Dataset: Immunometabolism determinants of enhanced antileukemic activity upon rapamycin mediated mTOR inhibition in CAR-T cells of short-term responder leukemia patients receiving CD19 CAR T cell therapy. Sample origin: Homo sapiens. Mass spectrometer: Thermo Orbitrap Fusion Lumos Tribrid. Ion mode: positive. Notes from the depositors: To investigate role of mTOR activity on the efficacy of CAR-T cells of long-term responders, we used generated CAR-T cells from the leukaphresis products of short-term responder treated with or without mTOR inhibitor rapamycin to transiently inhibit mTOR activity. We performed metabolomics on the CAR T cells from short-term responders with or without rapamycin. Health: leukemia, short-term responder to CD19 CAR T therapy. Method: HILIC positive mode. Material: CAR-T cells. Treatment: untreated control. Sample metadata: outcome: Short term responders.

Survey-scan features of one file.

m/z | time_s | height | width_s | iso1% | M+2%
115.123 | 312 | 2.7e5 | 30 | - | -
798.633 | 313 | 4.6e5 | 24 | - | -
103.134 | 313 | 1.8e5 | 14 | - | -
144.991 | 313 | 1.6e5 | 7 | - | -
392.292 | 313 | 2.1e5 | 11 | - | -
209.154 | 313 | 1.8e5 | 10 | - | -
165.139 | 313 | 1.7e5 | 27 | - | -
113.060 | 313 | 1.5e5 | 12 | - | -
828.646 | 313 | 1.2e5 | 2 | - | -
102.132 | 314 | 5.8e5 | 29 | - | -
102.124 | 314 | 2.7e5 | 6 | - | -
209.117 | 314 | 1.3e5 | 6 | - | -
780.589 | 314 | 1.3e6 | 20 | 51 | -
97.040 | 314 | 2.1e5 | 63 | - | -
612.543 | 314 | 2.1e5 | 16 | - | -
800.652 | 314 | 1.7e5 | 17 | - | -
795.571 | 314 | 1.4e5 | 7 | - | -
804.552 | 314 | 1.4e5 | 8 | - | -
512.416 | 314 | 1.3e5 | 8 | - | -
212.128 | 314 | 1.3e5 | 8 | - | -
157.134 | 314 | 1.3e5 | 14 | - | -
775.546 | 315 | 5.6e5 | 15 | - | -
799.639 | 315 | 2.5e5 | 22 | - | -
842.661 | 315 | 2.1e5 | 14 | - | -
272.186 | 315 | 1.5e5 | 19 | - | -
143.082 | 315 | 1.4e5 | 9 | - | -
196.126 | 315 | 1.4e5 | 20 | - | -
83.619 | 315 | 1.3e5 | 9 | - | -
150.091 | 315 | 1.2e5 | 6 | - | -
83.618 | 315 | 1.2e5 | 17 | - | -
81.045 | 315 | 7.9e5 | 6 | - | -
796.584 | 315 | 6.4e5 | 14 | 66 | -
762.543 | 315 | 3.1e5 | 13 | - | -
102.133 | 315 | 2.8e5 | 17 | - | -
103.125 | 315 | 2.5e5 | 65 | - | -
830.700 | 315 | 2.1e5 | 10 | - | -
102.131 | 316 | 9.4e5 | 30 | - | -
208.998 | 316 | 1.3e5 | 6 | - | -
86.060 | 317 | 9.2e5 | 5 | - | -
99.055 | 317 | 6.3e5 | 35 | - | -
121.966 | 317 | 1.4e6 | 12 | - | -
744.590 | 317 | 7.7e5 | 32 | 50 | -
144.989 | 317 | 3.5e5 | 10 | - | -
763.546 | 317 | 1.7e5 | 12 | - | -
373.098 | 317 | 1.6e5 | 8 | - | -
203.220 | 317 | 1.5e5 | 144 | - | -
123.092 | 317 | 1.2e5 | 32 | - | -
86.954 | 318 | 1.4e5 | 15 | - | -
537.536 | 318 | 1.3e5 | 3 | - | -
253.191 | 318 | 1.3e5 | 15 | - | -
754.571 | 318 | 1.1e6 | 34 | - | -
180.102 | 318 | 1.3e5 | 13 | - | -
611.540 | 319 | 3.6e5 | 15 | - | -
609.524 | 319 | 2.8e5 | 9 | - | -
146.983 | 319 | 2.0e5 | 5 | - | -
802.668 | 319 | 1.8e5 | 17 | - | -
665.460 | 319 | 1.5e5 | 3 | - | -
270.243 | 319 | 1.3e5 | 4 | - | -
152.047 | 320 | 1.6e5 | 22 | - | -
388.254 | 320 | 1.4e5 | 7 | - | -
118.086 | 320 | 1.3e5 | 13 | - | -
154.123 | 320 | 1.2e5 | 15 | - | -
815.634 | 320 | 1.2e6 | 17 | 70 | -
97.076 | 320 | 6.4e5 | 20 | - | -
86.952 | 320 | 2.2e5 | 11 | - | -
125.090 | 320 | 2.0e5 | 7 | - | -
531.408 | 320 | 1.6e5 | 10 | - | -
424.363 | 320 | 1.5e5 | 65 | - | -
178.288 | 321 | 3.3e5 | 7 | - | -
781.556 | 321 | 2.8e5 | 15 | - | -
361.274 | 321 | 2.3e5 | 22 | - | -
103.134 | 321 | 1.8e5 | 10 | - | -
115.063 | 321 | 1.7e5 | 14 | - | -
148.112 | 321 | 1.5e5 | 47 | - | -
87.063 | 321 | 1.4e5 | 16 | - | -
758.605 | 321 | 1.4e5 | 21 | - | -
102.055 | 321 | 1.4e5 | 11 | - | -
100.076 | 321 | 7.5e5 | 30 | - | -
107.049 | 321 | 1.4e5 | 11 | - | -
760.622 | 321 | 1.4e5 | 7 | - | -
716.559 | 322 | 3.6e5 | 29 | - | -
607.509 | 322 | 1.9e5 | 8 | - | -
129.102 | 322 | 1.2e5 | 6 | - | -
145.097 | 322 | 1.2e5 | 7 | - | -
362.327 | 322 | 2.0e5 | 13 | - | -
217.105 | 322 | 1.4e5 | 9 | - | -
795.571 | 322 | 1.2e5 | 5 | - | -
150.113 | 322 | 1.2e5 | 13 | - | -
772.621 | 323 | 1.0e6 | 18 | - | -
738.543 | 323 | 7.2e5 | 15 | - | -
780.552 | 323 | 5.1e5 | 15 | - | -
740.557 | 323 | 2.5e5 | 22 | - | -
637.556 | 323 | 1.8e5 | 6 | - | -
774.637 | 324 | 8.6e5 | 16 | 49 | -
800.615 | 324 | 7.5e5 | 17 | 49 | -
742.574 | 324 | 1.7e5 | 22 | - | -
218.154 | 324 | 1.6e5 | 52 | - | -
445.120 | 324 | 1.6e5 | 11 | - | -
87.044 | 324 | 1.3e5 | 13 | - | -
110.021 | 324 | 1.3e5 | 6 | - | -
